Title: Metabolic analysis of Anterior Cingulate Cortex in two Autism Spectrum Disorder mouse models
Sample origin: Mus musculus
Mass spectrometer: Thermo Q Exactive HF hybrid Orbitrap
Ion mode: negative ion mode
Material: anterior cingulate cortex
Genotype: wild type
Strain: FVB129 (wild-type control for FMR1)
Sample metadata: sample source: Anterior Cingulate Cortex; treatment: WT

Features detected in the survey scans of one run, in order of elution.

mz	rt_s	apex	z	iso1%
202.0265	90	7.7e4	-	-
493.9398	90	7.6e4	-	-
116.9513	90	1.7e5	-	-
116.9328	90	1.0e5	-	-
229.0260	91	1.8e5	-	-
116.9055	91	1.7e5	-	-
235.0451	91	1.0e5	-	-
234.9143	92	1.4e5	-	-
235.9117	92	2.4e5	-	-
141.0489	92	8.9e4	-	-
236.0357	93	2.1e5	-	-
235.0376	93	1.3e5	-	-
106.9189	93	8.4e4	-	-
146.9664	93	7.5e4	-	-
237.9168	93	1.8e5	-	-
255.1627	94	7.0e4	-	-
116.9508	95	1.6e5	-	-
235.9082	97	2.9e5	-	-
116.9058	97	1.8e5	-	-
234.9108	97	1.7e5	-	-
283.1786	97	7.7e4	-	-
255.1596	97	7.6e4	-	-
116.9347	97	8.7e4	-	-
335.9757	98	7.1e4	-	-
236.0366	98	2.4e5	-	-
235.0384	98	1.4e5	-	-
277.2176	99	7.2e4	-	-
111.0204	100	3.3e5	-	-
116.9067	101	1.6e5	-	-
236.9665	101	9.4e4	-	-
116.9525	101	1.7e5	-	-
255.2274	101	1.6e5	-	-
116.9240	102	7.4e4	-	-
148.0442	103	2.5e5	-	-
116.9511	103	1.7e5	-	-
236.0413	103	3.0e5	-	-
235.0430	103	1.8e5	-	-
116.9327	103	1.4e5	-	-
193.9635	103	1.0e5	-	-
116.9056	104	1.7e5	1	12
235.0452	104	1.0e5	-	-
235.9071	104	2.8e5	-	-
236.0435	104	1.8e5	-	-
234.9097	104	1.7e5	-	-
255.1588	104	7.3e4	-	-
283.1775	104	7.1e4	-	-
235.9115	107	2.5e5	-	-
234.9141	107	1.5e5	-	-
116.9522	107	1.7e5	-	-
116.9334	107	1.0e5	-	-
325.0044	107	7.9e4	-	-
236.0399	107	2.8e5	-	-
235.0416	107	1.7e5	-	-
255.3077	107	7.4e4	-	-
236.9665	109	7.9e4	-	-
297.2443	109	1.1e5	-	-
236.0365	110	2.3e5	-	-
235.0387	110	1.5e5	-	-
255.2275	110	1.7e5	-	-
236.0427	111	2.3e5	-	-
116.9054	111	1.5e5	-	-
235.0445	111	1.4e5	-	-
255.3061	113	7.5e4	-	-
127.0153	113	2.0e5	-	-
242.0790	114	8.5e4	-	-
181.0705	114	7.3e4	-	-
357.0268	116	7.9e4	-	-
236.0387	117	2.9e5	1	19
236.0427	117	2.2e5	-	-
235.0444	117	1.3e5	-	-
116.9227	118	2.4e5	-	-
327.9867	118	9.4e4	-	-
116.9061	119	1.7e5	-	-
234.9579	119	8.4e4	-	-
236.0360	119	1.9e5	-	-
235.0378	119	1.1e5	-	-
250.9724	120	2.4e5	-	-
252.9679	120	1.0e5	-	-
251.9702	121	3.5e5	-	-
116.9312	121	1.3e5	-	-
283.1790	121	7.4e4	-	-
204.9427	121	1.9e5	-	-
173.0823	121	9.3e4	-	-
235.9051	122	2.2e5	-	-
234.9079	122	1.3e5	-	-
203.9463	122	1.1e5	-	-
235.9114	123	2.4e5	-	-
234.9139	123	1.5e5	-	-
116.9527	123	1.5e5	-	-
235.9852	123	2.3e5	-	-
255.1630	123	7.2e4	-	-
220.9606	124	5.8e5	-	-
178.9663	124	9.5e4	-	-
397.9206	124	1.0e5	-	-
411.9365	125	4.7e5	-	-
237.9779	126	2.1e5	-	-
280.2369	126	1.8e5	-	-
283.3510	126	7.6e4	-	-
235.0417	127	1.9e5	-	-
116.9516	127	1.8e5	-	-
131.0718	127	7.2e4	-	-
192.9819	127	8.0e4	-	-
116.9066	128	1.6e5	-	-
184.8961	128	9.0e4	-	-
235.0372	128	1.2e5	-	-
373.9182	128	1.2e5	-	-
235.9054	129	2.0e5	-	-
545.8882	129	7.9e4	-	-
116.9225	129	2.8e5	-	-
236.0391	129	3.0e5	-	-
107.9267	129	7.7e4	-	-
414.9305	130	1.1e5	-	-
116.9524	130	1.6e5	-	-
235.9129	130	1.5e5	-	-
393.9635	130	7.0e4	-	-
116.9214	130	3.2e5	-	-
235.9519	130	7.6e4	-	-
255.3078	130	7.1e4	-	-
243.0626	130	3.2e5	-	-
235.9880	130	2.4e5	-	-
410.9387	131	2.8e5	-	-
357.9047	131	1.4e5	-	-
176.9611	131	1.1e5	-	-
412.9340	131	3.4e5	-	-
240.9688	131	2.6e5	-	-
446.9055	131	1.2e5	-	-
368.9278	132	6.0e5	-	-
413.9318	132	2.2e5	-	-
116.9324	132	1.4e5	-	-
175.9630	132	1.2e5	-	-
356.9076	132	3.2e5	-	-
388.8797	133	9.1e4	-	-
235.9125	135	2.0e5	-	-
116.9071	135	1.5e5	-	-
234.9151	135	1.2e5	-	-
239.9728	135	6.9e4	-	-
236.0431	135	2.0e5	-	-
235.0451	135	1.2e5	-	-
116.9530	135	1.1e5	-	-
449.8991	135	1.5e5	-	-
208.9506	135	5.5e5	-	-
116.9331	135	1.4e5	-	-
163.9530	135	8.4e4	-	-
236.0375	136	3.0e5	-	-
235.0391	136	1.8e5	-	-
116.9511	136	1.7e5	-	-
116.9339	136	8.7e4	-	-
234.9941	136	6.9e4	-	-
283.3480	136	6.8e4	-	-
355.9100	136	3.4e5	-	-
235.9079	138	2.9e5	1	13
235.9599	138	2.1e5	-	-
234.9621	138	1.3e5	-	-
487.8627	138	9.3e4	-	-
235.9111	139	2.7e5	-	-
234.9137	139	1.6e5	-	-
398.9181	139	8.6e4	-	-
116.9226	139	2.5e5	-	-
236.0428	139	2.3e5	-	-
176.9708	139	2.2e5	-	-
235.0446	139	1.4e5	-	-
257.9255	139	8.5e4	-	-
307.0477	139	3.7e5	-	-
247.0267	139	7.3e4	-	-
235.9047	140	1.8e5	-	-
306.0499	140	1.6e5	-	-
486.8650	140	1.0e5	-	-
448.9013	141	2.8e5	-	-
546.8862	141	9.5e4	-	-
116.9316	142	1.5e5	-	-
234.9105	142	1.8e5	-	-
235.9922	142	1.1e5	-	-
283.1779	142	7.5e4	-	-
236.9056	142	6.8e4	-	-
217.0035	142	5.8e5	-	-
167.9299	142	1.0e5	-	-
116.9239	142	6.9e4	-	-
235.0409	142	1.8e5	-	-
236.0391	142	3.0e5	-	-
116.9515	142	1.7e5	1	12
234.9872	143	1.9e5	-	-
235.9054	144	2.4e5	-	-
229.0391	144	1.5e5	-	-
116.9057	144	1.6e5	-	-
176.9506	145	2.7e5	-	-
234.9085	145	1.5e5	-	-
447.9035	146	2.7e5	-	-
387.8819	146	8.7e4	-	-
237.9731	147	2.3e5	-	-
211.9198	148	4.3e5	-	-
190.9863	148	1.9e5	-	-
116.9525	148	1.7e5	-	-
229.9304	148	2.4e5	-	-
372.9193	149	1.8e5	-	-
255.1608	149	7.3e4	-	-
238.9758	149	8.1e4	-	-
116.9229	150	2.0e5	1	12
116.9072	150	1.2e5	-	-
236.0415	151	2.6e5	-	-
235.0428	151	1.6e5	-	-
235.9138	151	7.9e4	-	-
236.0364	152	2.5e5	-	-
235.0382	152	1.5e5	-	-
116.9506	152	1.5e5	-	-
354.9122	152	1.2e5	-	-
218.1037	152	9.1e4	-	-
283.1794	152	7.2e4	-	-
255.1595	153	7.3e4	-	-
235.0446	153	1.3e5	-	-
255.2275	154	1.7e5	-	-
287.9949	155	3.1e5	-	-
255.3071	155	6.9e4	-	-
234.9150	155	1.2e5	-	-
116.9070	157	1.4e5	-	-
116.9226	157	2.1e5	-	-
116.9524	157	1.5e5	-	-
124.0408	158	2.7e5	-	-
116.9512	158	1.6e5	-	-
234.9148	158	1.2e5	-	-
235.9059	159	2.6e5	-	-
234.9085	159	1.6e5	-	-
116.9312	160	1.4e5	-	-
169.9092	160	1.0e5	-	-
236.0357	161	1.8e5	-	-
245.9841	161	1.5e5	-	-
285.8885	161	1.6e5	-	-
235.9133	161	1.2e5	-	-
235.9093	162	2.7e5	-	-
255.1603	162	7.8e4	-	-
234.9114	162	1.7e5	-	-
116.9057	163	1.7e5	-	-
283.1791	163	7.3e4	-	-
236.0419	163	2.7e5	-	-
235.0438	163	1.6e5	-	-
116.9240	164	7.7e4	-	-
235.0378	164	1.5e5	-	-
236.0384	165	2.8e5	-	-
235.0402	165	1.8e5	-	-
116.9517	165	1.8e5	1	11
235.9124	166	1.7e5	-	-
234.9149	166	1.1e5	-	-
235.9067	168	2.4e5	-	-
236.0438	168	1.5e5	-	-
234.9093	168	1.5e5	-	-
116.9532	168	9.9e4	-	-
235.0455	168	9.8e4	-	-
116.9350	168	8.4e4	-	-
289.8971	169	7.1e4	-	-
283.3498	169	7.3e4	-	-
255.3060	169	6.9e4	-	-
116.9239	171	8.1e4	-	-
235.9118	171	2.3e5	-	-
116.9070	171	1.5e5	-	-
235.0441	171	1.4e5	-	-
116.9525	171	1.6e5	-	-
235.9087	172	2.7e5	-	-
234.9113	172	1.7e5	-	-
235.9559	172	1.2e5	-	-
235.9964	172	9.1e4	-	-
283.1776	174	7.2e4	-	-
116.9337	174	8.5e4	-	-
116.9239	175	1.6e5	-	-
116.9332	176	1.1e5	-	-
255.1587	176	7.2e4	-	-
255.3060	177	7.2e4	-	-
116.9511	177	1.8e5	1	12
235.0401	177	1.6e5	-	-
235.9126	177	1.3e5	-	-
116.9074	177	9.3e4	-	-
236.0367	178	1.9e5	-	-
116.9236	179	1.8e5	-	-
236.0435	179	1.5e5	-	-
255.2276	181	1.6e5	-	-
236.9665	181	7.2e4	-	-
235.9115	181	2.2e5	-	-
234.9140	181	1.4e5	-	-
116.9067	182	1.8e5	-	-
236.0402	183	2.5e5	-	-
235.0422	183	1.6e5	-	-
283.3517	183	7.4e4	-	-
116.9514	183	1.8e5	-	-
234.9080	184	1.2e5	-	-
235.9052	184	1.6e5	-	-
235.9085	185	2.6e5	-	-
240.9091	186	1.5e5	-	-
116.9056	187	1.8e5	-	-
234.9104	187	1.6e5	-	-
255.1592	187	7.4e4	-	-
236.0364	187	2.2e5	-	-
235.0381	187	1.4e5	-	-
234.9114	189	1.6e5	-	-
255.2276	189	1.6e5	-	-
283.3540	189	7.0e4	-	-
116.9506	190	1.5e5	-	-
122.0252	191	4.0e5	-	-
236.0421	191	2.1e5	-	-
116.9506	192	1.5e5	-	-
444.0345	192	1.2e5	-	-
268.0775	192	3.6e5	-	-
235.9128	192	1.3e5	-	-
443.0365	192	1.2e5	-	-
195.9061	193	1.4e5	-	-
234.9082	195	1.2e5	-	-
116.9059	197	1.8e5	-	-
116.9509	198	1.7e5	-	-
234.9155	198	8.9e4	-	-
236.0375	199	2.4e5	-	-
235.0392	199	1.5e5	-	-
236.9665	200	7.8e4	-	-
116.9506	202	1.4e5	-	-
255.1600	203	7.2e4	-	-
283.1788	203	7.2e4	-	-
204.9042	204	8.4e4	-	-
236.0415	205	2.5e5	-	-
235.0425	206	1.5e5	-	-
283.3521	206	7.6e4	-	-
116.9521	207	1.7e5	-	-
282.0850	207	3.6e5	1	11
236.0358	208	1.6e5	-	-
234.9085	208	1.3e5	-	-
255.1612	210	7.4e4	-	-
236.0395	211	2.4e5	-	-
235.9051	212	2.0e5	-	-
236.0423	214	2.2e5	-	-
116.9314	214	1.4e5	-	-
116.9063	215	1.9e5	-	-
236.0365	215	2.1e5	-	-
235.0383	215	1.3e5	-	-
283.1799	216	7.0e4	-	-
116.9503	216	1.2e5	-	-
235.9098	217	2.5e5	-	-
234.9121	217	1.6e5	-	-
116.9067	217	1.7e5	-	-
235.0440	217	1.3e5	-	-
236.0410	218	2.5e5	-	-
116.9523	218	1.8e5	-	-
235.0407	218	1.5e5	-	-
283.3530	218	7.1e4	-	-
235.9056	219	2.0e5	-	-
234.9081	219	1.3e5	-	-
232.8700	219	2.9e5	-	-
236.0362	219	2.0e5	-	-
116.9056	219	1.8e5	-	-
235.0377	220	9.9e4	-	-
116.9349	221	7.7e4	-	-
116.9229	222	1.9e5	-	-
116.9514	222	1.8e5	-	-
234.9146	222	1.1e5	-	-
236.0430	223	1.9e5	-	-
283.3503	223	7.2e4	-	-
235.9054	223	2.0e5	-	-
234.9079	223	1.2e5	-	-
236.9664	224	7.2e4	-	-
236.0431	226	1.8e5	-	-
234.8655	226	1.1e5	-	-
235.9091	226	2.4e5	-	-
236.0357	226	1.5e5	1	25
235.0374	226	9.6e4	-	-
240.8712	226	8.4e4	-	-
236.0379	227	2.5e5	-	-
235.9122	227	1.7e5	-	-
234.9148	227	1.0e5	-	-
283.3500	227	7.2e4	-	-
116.9068	227	1.8e5	-	-
116.9514	228	1.9e5	-	-
235.9086	229	2.4e5	-	-
234.9112	229	1.5e5	-	-
283.1788	229	7.9e4	-	-
255.1599	229	7.2e4	-	-
235.9060	230	2.1e5	1	27
234.9085	230	1.3e5	-	-
283.1758	230	7.2e4	-	-
236.9665	230	6.9e4	-	-
235.9119	232	1.8e5	-	-
116.9529	232	1.5e5	-	-
234.9145	232	1.1e5	-	-
116.9072	232	1.4e5	-	-
116.9056	233	1.8e5	-	-
188.8800	236	7.4e4	-	-
236.0426	236	1.9e5	-	-
235.0442	236	1.2e5	-	-
116.9068	238	1.8e5	-	-
235.9054	239	1.8e5	-	-
116.9509	239	1.7e5	1	13
234.9080	239	1.1e5	-	-
187.0980	240	2.8e5	1	10
316.8908	240	1.3e5	-	-
283.3518	240	7.0e4	-	-
235.9107	242	2.3e5	-	-
234.9133	242	1.4e5	-	-
116.9520	243	1.8e5	-	-
116.9237	243	1.7e5	-	-
255.3076	244	6.8e4	-	-
116.9503	245	1.0e5	-	-
235.0372	245	8.6e4	-	-
116.9315	245	1.8e5	-	-
236.0424	246	2.0e5	-	-
235.0441	246	1.3e5	-	-
116.9518	247	1.8e5	-	-
235.9047	247	1.2e5	-	-
